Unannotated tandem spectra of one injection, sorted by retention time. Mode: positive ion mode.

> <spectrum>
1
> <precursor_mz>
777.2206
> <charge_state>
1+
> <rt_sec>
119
mz: 110.060, I: 49
mz: 137.047, I: 54
mz: 153.054, I: 58
mz: 166.050, I: 888
mz: 181.037, I: 124
mz: 194.045, I: 999
mz: 196.060, I: 603
mz: 212.055, I: 326
mz: 224.056, I: 942
mz: 242.066, I: 183

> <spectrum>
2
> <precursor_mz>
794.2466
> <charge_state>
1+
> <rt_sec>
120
mz: 153.054, I: 39
mz: 166.050, I: 149
mz: 181.037, I: 98
mz: 194.045, I: 180
mz: 196.061, I: 571
mz: 212.056, I: 105
mz: 224.056, I: 999
mz: 242.066, I: 531

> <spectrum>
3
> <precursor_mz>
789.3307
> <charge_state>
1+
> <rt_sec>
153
mz: 119.049, I: 73
mz: 147.044, I: 999
mz: 162.055, I: 286
mz: 190.050, I: 81
mz: 204.102, I: 437
mz: 274.192, I: 62
mz: 292.202, I: 165
mz: 414.179, I: 71
mz: 438.239, I: 97
mz: 789.332, I: 380

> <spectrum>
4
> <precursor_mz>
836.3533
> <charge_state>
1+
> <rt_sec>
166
mz: 145.028, I: 278
mz: 147.044, I: 116
mz: 177.055, I: 999
mz: 207.066, I: 108
mz: 234.112, I: 321
mz: 305.184, I: 61
mz: 322.212, I: 162
mz: 498.260, I: 179
mz: 660.310, I: 82
mz: 836.359, I: 217

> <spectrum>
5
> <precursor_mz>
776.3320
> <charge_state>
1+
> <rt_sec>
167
mz: 147.044, I: 999
mz: 177.055, I: 348
mz: 203.118, I: 63
mz: 204.102, I: 465
mz: 218.118, I: 76
mz: 274.191, I: 64
mz: 275.175, I: 66
mz: 292.201, I: 86
mz: 630.303, I: 98
mz: 776.334, I: 464

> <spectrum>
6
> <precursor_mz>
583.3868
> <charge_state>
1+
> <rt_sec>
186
mz: 86.097, I: 999
mz: 102.091, I: 39
mz: 110.072, I: 51
mz: 183.149, I: 112
mz: 197.128, I: 101
mz: 211.144, I: 38
mz: 216.123, I: 39
mz: 229.155, I: 833
mz: 242.151, I: 323
mz: 342.239, I: 47

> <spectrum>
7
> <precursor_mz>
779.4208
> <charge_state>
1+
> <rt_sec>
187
mz: 86.097, I: 371
mz: 209.129, I: 368
mz: 239.140, I: 291
mz: 263.139, I: 999
mz: 320.161, I: 523
mz: 322.176, I: 360
mz: 332.162, I: 281
mz: 350.172, I: 655
mz: 433.245, I: 258
mz: 463.256, I: 622

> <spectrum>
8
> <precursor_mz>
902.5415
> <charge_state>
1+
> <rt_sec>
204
mz: 197.831, I: 26
mz: 447.189, I: 291
mz: 448.195, I: 259
mz: 477.201, I: 263
mz: 478.203, I: 265
mz: 510.366, I: 30
mz: 559.360, I: 37
mz: 646.393, I: 37
mz: 789.443, I: 138
mz: 902.534, I: 999

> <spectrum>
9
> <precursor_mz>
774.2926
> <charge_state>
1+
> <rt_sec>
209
mz: 145.028, I: 191
mz: 177.055, I: 999
mz: 321.096, I: 37
mz: 339.107, I: 31
mz: 774.300, I: 234

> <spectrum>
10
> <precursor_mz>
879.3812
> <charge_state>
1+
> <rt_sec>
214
mz: 145.028, I: 266
mz: 177.055, I: 999
mz: 248.128, I: 69
mz: 291.064, I: 90
mz: 323.091, I: 448
mz: 411.193, I: 95
mz: 422.160, I: 95
mz: 439.186, I: 358
mz: 587.235, I: 85
mz: 615.233, I: 151

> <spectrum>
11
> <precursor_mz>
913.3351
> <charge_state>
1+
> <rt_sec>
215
mz: 106.026, I: 86
mz: 228.066, I: 33
mz: 242.079, I: 161
mz: 256.094, I: 88
mz: 287.137, I: 205
mz: 463.184, I: 999
mz: 463.245, I: 47
mz: 913.338, I: 456

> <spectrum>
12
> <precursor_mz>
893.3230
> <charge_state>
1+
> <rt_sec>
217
mz: 86.097, I: 112
mz: 136.075, I: 74
mz: 177.054, I: 297
mz: 205.047, I: 999
mz: 217.134, I: 68
mz: 253.976, I: 61
mz: 323.090, I: 84
mz: 439.134, I: 71
mz: 781.739, I: 58
mz: 893.319, I: 629

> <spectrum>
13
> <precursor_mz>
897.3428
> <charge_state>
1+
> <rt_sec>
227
mz: 106.026, I: 68
mz: 137.069, I: 60
mz: 228.064, I: 35
mz: 242.079, I: 139
mz: 243.087, I: 32
mz: 256.094, I: 77
mz: 287.136, I: 187
mz: 463.184, I: 999
mz: 897.342, I: 561

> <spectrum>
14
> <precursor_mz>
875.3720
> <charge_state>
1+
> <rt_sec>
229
mz: 137.060, I: 90
mz: 145.029, I: 188
mz: 167.071, I: 202
mz: 177.055, I: 999
mz: 205.048, I: 331
mz: 291.134, I: 180
mz: 550.186, I: 65
mz: 565.209, I: 70
mz: 593.205, I: 71
mz: 681.301, I: 88

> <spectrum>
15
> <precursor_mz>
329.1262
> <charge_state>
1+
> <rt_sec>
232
mz: 96.907, I: 111
mz: 103.855, I: 117
mz: 135.080, I: 146
mz: 141.033, I: 144
mz: 177.055, I: 682
mz: 178.058, I: 842
mz: 187.820, I: 136
mz: 239.262, I: 136
mz: 329.125, I: 999

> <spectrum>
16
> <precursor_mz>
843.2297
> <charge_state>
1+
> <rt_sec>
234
mz: 86.097, I: 73
mz: 145.029, I: 195
mz: 177.055, I: 496
mz: 286.961, I: 59
mz: 291.946, I: 57
mz: 292.831, I: 58
mz: 343.080, I: 188
mz: 555.145, I: 370
mz: 597.157, I: 296
mz: 843.234, I: 999

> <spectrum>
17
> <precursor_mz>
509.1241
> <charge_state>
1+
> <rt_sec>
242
mz: 86.096, I: 116
mz: 145.029, I: 280
mz: 177.055, I: 999
mz: 211.017, I: 32
mz: 212.977, I: 31
mz: 333.076, I: 49

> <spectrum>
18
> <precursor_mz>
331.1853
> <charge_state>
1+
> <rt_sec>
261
mz: 150.001, I: 999

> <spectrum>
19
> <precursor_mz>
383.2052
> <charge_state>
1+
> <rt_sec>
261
mz: 135.117, I: 65
mz: 147.117, I: 75
mz: 365.674, I: 61
mz: 383.204, I: 999

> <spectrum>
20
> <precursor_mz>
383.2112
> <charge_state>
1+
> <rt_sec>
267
mz: 146.074, I: 47
mz: 147.117, I: 54
mz: 196.202, I: 45
mz: 229.075, I: 197
mz: 239.729, I: 46
mz: 247.085, I: 72
mz: 294.974, I: 48
mz: 308.933, I: 65
mz: 317.195, I: 48
mz: 383.205, I: 999

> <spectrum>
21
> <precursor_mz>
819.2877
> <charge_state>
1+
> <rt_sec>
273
mz: 115.030, I: 40
mz: 117.034, I: 61
mz: 145.028, I: 551
mz: 167.070, I: 132
mz: 177.055, I: 999
mz: 179.070, I: 40
mz: 181.050, I: 145
mz: 191.070, I: 61
mz: 280.944, I: 33
mz: 577.206, I: 40

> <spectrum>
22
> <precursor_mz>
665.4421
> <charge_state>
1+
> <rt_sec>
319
mz: 339.191, I: 352
mz: 349.234, I: 41
mz: 353.230, I: 250
mz: 371.165, I: 81
mz: 371.217, I: 999

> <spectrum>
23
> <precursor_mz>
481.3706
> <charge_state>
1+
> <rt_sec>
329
mz: 86.097, I: 999
mz: 88.112, I: 41
mz: 317.245, I: 51
mz: 318.248, I: 47
mz: 348.326, I: 211
mz: 376.322, I: 50

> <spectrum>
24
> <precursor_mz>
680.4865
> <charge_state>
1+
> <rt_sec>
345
mz: 277.216, I: 47
mz: 327.077, I: 125
mz: 383.142, I: 340
mz: 439.204, I: 557
mz: 495.265, I: 999
mz: 551.329, I: 503
mz: 607.393, I: 579
mz: 663.457, I: 313
mz: 680.480, I: 38

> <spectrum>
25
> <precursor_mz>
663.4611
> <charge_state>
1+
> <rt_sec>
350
mz: 327.076, I: 66
mz: 383.142, I: 219
mz: 422.869, I: 64
mz: 439.203, I: 580
mz: 475.668, I: 83
mz: 492.461, I: 67
mz: 495.267, I: 999
mz: 551.330, I: 675
mz: 593.538, I: 66
mz: 607.393, I: 452

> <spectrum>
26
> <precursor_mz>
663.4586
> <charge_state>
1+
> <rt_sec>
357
mz: 112.054, I: 31
mz: 289.098, I: 45
mz: 345.162, I: 53
mz: 383.141, I: 52
mz: 401.227, I: 36
mz: 439.205, I: 280
mz: 495.266, I: 528
mz: 551.329, I: 847
mz: 607.389, I: 700
mz: 663.460, I: 999

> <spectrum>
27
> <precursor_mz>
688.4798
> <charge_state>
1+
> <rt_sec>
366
mz: 216.138, I: 28
mz: 244.133, I: 36
mz: 253.106, I: 27
mz: 290.138, I: 32
mz: 308.149, I: 101
mz: 516.331, I: 89
mz: 572.388, I: 28
mz: 576.352, I: 36
mz: 628.458, I: 173
mz: 688.477, I: 999

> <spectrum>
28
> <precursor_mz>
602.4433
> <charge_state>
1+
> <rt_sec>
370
mz: 135.080, I: 41
mz: 181.087, I: 38
mz: 191.071, I: 35
mz: 209.081, I: 132
mz: 223.097, I: 41
mz: 227.091, I: 184
mz: 255.086, I: 112
mz: 269.101, I: 117
mz: 490.314, I: 163
mz: 602.438, I: 999

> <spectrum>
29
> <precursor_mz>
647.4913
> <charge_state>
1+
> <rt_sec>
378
mz: 313.273, I: 30
mz: 335.219, I: 242
mz: 367.110, I: 65
mz: 391.246, I: 136
mz: 423.173, I: 78
mz: 479.235, I: 103
mz: 535.297, I: 142
mz: 591.360, I: 112
mz: 631.126, I: 8
mz: 647.493, I: 999

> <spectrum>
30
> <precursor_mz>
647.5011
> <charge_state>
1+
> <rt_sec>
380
mz: 91.872, I: 18
mz: 335.219, I: 165
mz: 367.110, I: 101
mz: 391.246, I: 105
mz: 423.172, I: 122
mz: 479.235, I: 233
mz: 535.296, I: 320
mz: 567.990, I: 23
mz: 591.362, I: 265
mz: 647.497, I: 999

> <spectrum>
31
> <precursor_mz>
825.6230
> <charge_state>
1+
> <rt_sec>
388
mz: 242.155, I: 183
mz: 243.139, I: 35
mz: 260.164, I: 126
mz: 270.149, I: 120
mz: 288.158, I: 293
mz: 306.169, I: 223
mz: 316.153, I: 185
mz: 334.165, I: 728
mz: 352.176, I: 999
mz: 457.098, I: 33

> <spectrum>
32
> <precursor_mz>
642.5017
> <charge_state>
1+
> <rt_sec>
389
mz: 149.060, I: 360
mz: 163.075, I: 87
mz: 165.055, I: 97
mz: 193.050, I: 352
mz: 211.061, I: 502
mz: 229.071, I: 999
mz: 253.071, I: 122
mz: 277.216, I: 295
mz: 351.252, I: 94
mz: 636.582, I: 84

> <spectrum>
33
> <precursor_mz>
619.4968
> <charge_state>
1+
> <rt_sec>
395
mz: 106.071, I: 34
mz: 195.099, I: 215
mz: 195.788, I: 44
mz: 235.130, I: 147
mz: 251.000, I: 41
mz: 295.913, I: 41
mz: 335.221, I: 470
mz: 430.039, I: 37
mz: 619.492, I: 999

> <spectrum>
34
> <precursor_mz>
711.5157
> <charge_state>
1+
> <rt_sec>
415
mz: 165.006, I: 31
mz: 343.225, I: 316
mz: 630.828, I: 31
mz: 651.110, I: 32
mz: 679.495, I: 144
mz: 711.517, I: 999

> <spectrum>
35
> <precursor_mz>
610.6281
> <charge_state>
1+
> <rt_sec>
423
mz: 272.175, I: 46
mz: 281.295, I: 338
mz: 282.279, I: 997
mz: 299.306, I: 263
mz: 309.325, I: 281
mz: 310.310, I: 999
mz: 327.338, I: 164
mz: 507.957, I: 45
mz: 565.569, I: 356
mz: 577.562, I: 44

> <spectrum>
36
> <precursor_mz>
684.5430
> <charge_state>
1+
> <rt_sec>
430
mz: 149.060, I: 475
mz: 177.054, I: 97
mz: 179.033, I: 216
mz: 221.045, I: 830
mz: 228.993, I: 51
mz: 239.055, I: 999
mz: 257.065, I: 123
mz: 295.117, I: 111
mz: 313.127, I: 200
mz: 359.882, I: 54

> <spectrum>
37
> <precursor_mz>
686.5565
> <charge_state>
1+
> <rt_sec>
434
mz: 123.081, I: 113
mz: 151.075, I: 297
mz: 169.050, I: 337
mz: 169.087, I: 98
mz: 179.070, I: 61
mz: 195.065, I: 344
mz: 197.081, I: 236
mz: 223.060, I: 160
mz: 241.071, I: 999
mz: 297.133, I: 139

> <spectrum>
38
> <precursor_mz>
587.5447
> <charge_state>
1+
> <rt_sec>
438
mz: 306.279, I: 166
mz: 307.280, I: 174
mz: 324.291, I: 18
mz: 384.012, I: 16
mz: 587.550, I: 999

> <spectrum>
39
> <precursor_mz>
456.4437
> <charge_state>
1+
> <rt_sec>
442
mz: 184.889, I: 196
mz: 200.201, I: 218
mz: 200.864, I: 136
mz: 213.166, I: 118
mz: 236.946, I: 159
mz: 282.279, I: 832
mz: 300.289, I: 999
mz: 321.287, I: 150
mz: 366.053, I: 129
mz: 393.370, I: 168

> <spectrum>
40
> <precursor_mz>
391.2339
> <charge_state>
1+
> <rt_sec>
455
mz: 87.044, I: 20
mz: 111.033, I: 20
mz: 142.010, I: 21
mz: 149.023, I: 83
mz: 177.088, I: 377
mz: 207.099, I: 236
mz: 255.058, I: 24
mz: 283.151, I: 88
mz: 344.738, I: 22
mz: 391.230, I: 999

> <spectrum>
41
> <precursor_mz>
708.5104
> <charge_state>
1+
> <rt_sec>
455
mz: 327.078, I: 98
mz: 383.141, I: 237
mz: 439.203, I: 488
mz: 495.266, I: 999
mz: 496.268, I: 45
mz: 497.272, I: 43
mz: 551.328, I: 481
mz: 607.391, I: 510
mz: 609.396, I: 36
mz: 663.454, I: 378

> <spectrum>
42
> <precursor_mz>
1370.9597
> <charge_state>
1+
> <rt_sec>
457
mz: 383.140, I: 197
mz: 439.203, I: 485
mz: 495.266, I: 999
mz: 496.270, I: 66
mz: 551.329, I: 629
mz: 607.392, I: 647
mz: 663.454, I: 921
mz: 664.451, I: 91
mz: 708.510, I: 90

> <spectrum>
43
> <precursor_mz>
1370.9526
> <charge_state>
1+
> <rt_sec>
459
mz: 327.078, I: 47
mz: 383.141, I: 174
mz: 439.203, I: 471
mz: 495.266, I: 999
mz: 496.266, I: 59
mz: 551.329, I: 539
mz: 607.392, I: 463
mz: 663.454, I: 742
mz: 664.463, I: 64
mz: 708.511, I: 58

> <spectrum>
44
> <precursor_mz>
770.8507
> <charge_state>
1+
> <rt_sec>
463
mz: 90.977, I: 345
mz: 158.964, I: 454
mz: 226.952, I: 999
mz: 294.939, I: 51
mz: 362.927, I: 230
mz: 430.914, I: 119

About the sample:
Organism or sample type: Zea mays
Instrument: Q-Exactive
Study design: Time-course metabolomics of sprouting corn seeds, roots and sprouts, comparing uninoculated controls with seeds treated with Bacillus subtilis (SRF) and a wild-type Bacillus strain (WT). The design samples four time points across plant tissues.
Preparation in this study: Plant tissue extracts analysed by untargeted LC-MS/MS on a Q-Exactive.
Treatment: uninoculated control
Time: time point T1
Material: seed
Project: Corn Time Laps II
